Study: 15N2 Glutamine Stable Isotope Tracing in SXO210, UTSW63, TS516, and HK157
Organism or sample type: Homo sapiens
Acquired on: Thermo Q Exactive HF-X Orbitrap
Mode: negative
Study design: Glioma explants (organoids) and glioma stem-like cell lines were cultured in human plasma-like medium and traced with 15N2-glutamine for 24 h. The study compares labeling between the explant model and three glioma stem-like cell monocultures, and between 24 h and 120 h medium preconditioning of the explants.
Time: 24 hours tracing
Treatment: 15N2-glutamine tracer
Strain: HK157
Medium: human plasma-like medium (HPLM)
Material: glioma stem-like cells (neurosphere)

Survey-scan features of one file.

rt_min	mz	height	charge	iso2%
3.00	375.031	6.6e4	-	-
3.00	101.080	6.1e4	-	-
3.00	73.041	6.1e4	-	-
3.00	212.027	4.6e4	-	-
3.00	109.025	4.4e4	-	-
3.00	164.049	3.7e4	-	-
3.00	155.037	3.5e4	-	-
3.00	223.020	3.5e4	-	-
3.02	169.030	1.8e5	-	-
3.02	354.052	1.7e5	-	-
3.02	384.985	8.2e4	-	-
3.02	185.057	6.2e4	-	-
3.02	229.112	4.8e4	-	-
3.02	141.048	4.3e4	-	-
3.02	225.006	4.1e4	-	-
3.02	158.126	4.0e4	-	-
3.02	144.975	3.7e4	-	-
3.04	124.997	1.5e5	-	-
3.06	94.925	1.2e5	-	-
3.06	83.025	6.0e4	-	-
3.06	223.099	4.3e4	-	-
3.08	138.002	8.4e4	-	-
3.08	174.509	5.7e4	-	-
3.08	152.986	5.6e4	-	-
3.08	179.056	4.6e4	-	-
3.08	176.994	4.5e4	-	-
3.08	145.050	4.3e4	-	-
3.10	126.009	8.2e4	-	-
3.10	330.901	4.3e4	-	-
3.10	76.971	4.1e4	-	-
3.10	99.045	3.6e4	-	-
3.12	94.963	1.8e5	-	-
3.12	229.041	6.7e4	-	-
3.12	314.928	5.2e4	-	-
3.12	180.952	5.1e4	-	-
3.14	181.009	5.1e4	-	-
3.14	95.986	4.4e4	-	-
3.14	241.885	3.6e4	-	-
3.16	127.003	8.8e4	-	-
3.16	166.016	8.0e4	-	-
3.16	185.998	6.4e4	-	-
3.16	309.170	6.2e4	-	-
3.16	183.013	4.3e4	-	-
3.16	255.087	4.0e4	-	-
3.16	271.105	4.0e4	-	-
3.16	141.048	3.7e4	-	-
3.16	141.020	3.6e4	-	-
3.16	192.005	3.5e4	-	-
3.17	154.947	5.4e5	-	-
3.17	232.924	5.2e5	-	-
3.17	164.038	4.9e5	-	-
3.17	138.987	3.2e5	-	-
3.17	210.913	2.2e5	-	-
3.17	173.957	2.2e5	-	-
3.17	139.999	1.6e5	-	-
3.17	198.954	1.6e5	-	-
3.17	232.979	1.0e5	-	-
3.17	292.891	9.1e4	-	-
3.17	85.999	8.9e4	-	-
3.17	254.906	7.5e4	-	-
3.17	233.924	7.0e4	-	-
3.17	384.957	6.2e4	-	-
3.17	310.902	6.0e4	-	-
3.17	143.991	5.7e4	-	-
3.17	197.958	4.9e4	-	-
3.17	165.007	4.5e4	-	-
3.17	308.891	3.6e4	-	-
3.17	162.982	3.5e4	-	-
3.17	230.916	3.3e4	-	-
3.19	94.963	1.8e5	-	-
3.19	116.962	4.9e4	-	-
3.19	131.035	4.8e4	-	-
3.19	120.977	3.6e4	-	-
3.19	266.151	3.5e4	-	-
3.21	116.972	9.7e4	-	-
3.21	141.013	3.7e4	-	-
3.21	261.029	3.5e4	-	-
3.23	168.993	1.0e5	-	-
3.23	160.999	5.3e4	-	-
3.23	248.057	4.6e4	-	-
3.23	192.087	3.5e4	-	-
3.23	305.033	3.4e4	-	-
3.25	196.065	3.1e5	-	-
3.25	96.977	2.9e5	1	-
3.25	135.921	9.2e4	-	-
3.25	184.964	5.6e4	-	-
3.25	99.020	5.3e4	-	-
3.25	101.042	4.8e4	-	-
3.25	108.983	4.8e4	-	-
3.25	151.010	3.4e4	-	-
3.27	72.993	6.7e5	-	-
3.27	258.921	9.7e4	-	-
3.27	208.065	9.4e4	-	-
3.27	150.947	7.1e4	-	-
3.27	212.080	5.1e4	-	-
3.27	185.998	3.9e4	-	-
3.29	124.992	6.0e4	-	-
3.29	158.970	4.7e4	-	-
3.29	174.964	4.4e4	-	-
3.29	185.014	4.2e4	-	-
3.29	292.917	3.8e4	-	-
3.29	172.953	3.6e4	-	-
3.29	201.113	3.5e4	-	-
3.31	150.989	7.3e4	-	-
3.31	167.057	5.9e4	-	-
3.31	197.958	5.1e4	-	-
3.31	254.874	5.1e4	-	-
3.31	233.041	4.3e4	-	-
3.31	185.154	4.1e4	-	-
3.31	177.983	4.1e4	-	-
3.31	220.037	4.1e4	-	-
3.31	198.014	3.7e4	-	-
3.31	367.033	3.6e4	-	-
3.31	243.016	3.6e4	-	-
3.31	236.861	3.6e4	-	-
3.31	305.865	3.3e4	-	-
3.33	121.944	1.2e5	-	-
3.33	224.857	9.1e4	-	-
3.33	277.184	6.4e4	-	-
3.33	155.947	5.5e4	-	-
3.33	294.179	4.5e4	-	-
3.33	202.907	4.2e4	-	-
3.33	94.985	3.7e4	-	-
3.35	176.983	5.9e5	-	-
3.35	94.998	1.7e5	-	-
3.35	168.999	1.3e5	-	-
3.35	291.200	8.5e4	-	-
3.35	158.911	8.2e4	-	-
3.35	198.965	5.9e4	-	-
3.35	188.010	5.8e4	-	-
3.35	114.980	4.5e4	-	-
3.35	164.984	4.2e4	-	-
3.35	330.901	3.8e4	-	-
3.35	155.037	3.5e4	-	-
3.37	92.928	1.8e5	-	-
3.37	169.030	1.7e5	-	-
3.37	231.974	1.1e5	-	-
3.37	385.112	1.0e5	-	-
3.37	185.057	6.2e4	-	-
3.37	134.925	4.5e4	-	-
3.37	186.991	4.1e4	-	-
3.37	109.025	4.1e4	-	-
3.37	212.874	4.0e4	-	-
3.37	298.156	3.9e4	-	-
3.37	222.053	3.5e4	-	-
3.37	164.049	3.5e4	-	-
3.37	76.983	3.5e4	-	-
3.37	255.087	3.4e4	-	-
3.39	192.957	2.5e5	-	-
3.39	384.960	1.2e5	-	-
3.39	169.000	1.2e5	-	-
3.39	190.895	6.9e4	-	-
3.39	305.215	5.1e4	-	-
3.39	132.946	4.3e4	-	-
3.39	238.900	4.0e4	-	-
3.39	114.010	3.6e4	-	-
3.41	254.961	1.2e5	-	-
3.41	178.067	1.1e5	-	-
3.41	134.996	8.2e4	-	-
3.41	371.059	4.2e4	-	-
3.41	142.004	4.0e4	-	-
3.41	225.007	3.9e4	-	-
3.41	118.969	3.7e4	-	-
3.41	150.002	3.5e4	-	-
3.41	154.087	3.4e4	-	-
3.43	293.175	1.5e5	-	-
3.43	194.940	1.3e5	-	-
3.43	124.991	1.1e5	-	-
3.43	236.105	5.8e4	-	-
3.43	261.134	5.0e4	-	-
3.43	164.978	4.0e4	-	-
3.43	139.015	3.9e4	-	-
3.43	220.936	3.7e4	-	-
3.45	327.181	8.8e4	-	-
3.45	270.935	8.8e4	-	-
3.45	156.998	8.7e4	-	-
3.47	125.025	1.8e5	-	-
3.47	94.964	1.4e5	-	-
3.47	94.998	1.4e5	-	-
3.47	157.006	4.2e4	-	-
3.49	125.002	8.5e4	-	-
3.49	94.982	6.9e4	-	-
3.49	384.985	6.6e4	-	-
3.49	212.079	6.5e4	-	-
3.49	223.033	5.6e4	-	-
3.49	223.099	4.7e4	-	-
3.49	221.082	4.6e4	-	-
3.49	185.058	4.1e4	-	-
3.49	261.029	3.3e4	-	-
3.51	162.077	2.8e5	-	-
3.51	124.973	1.9e5	-	-
3.51	171.066	9.4e4	-	-
3.51	247.524	3.7e4	-	-
3.53	168.985	1.2e5	-	-
3.53	117.055	4.0e4	-	-
3.53	142.929	3.5e4	-	-
3.58	117.930	4.6e4	-	-
3.60	209.976	7.4e4	-	-
3.60	166.016	6.7e4	-	-
3.60	314.025	4.5e4	-	-
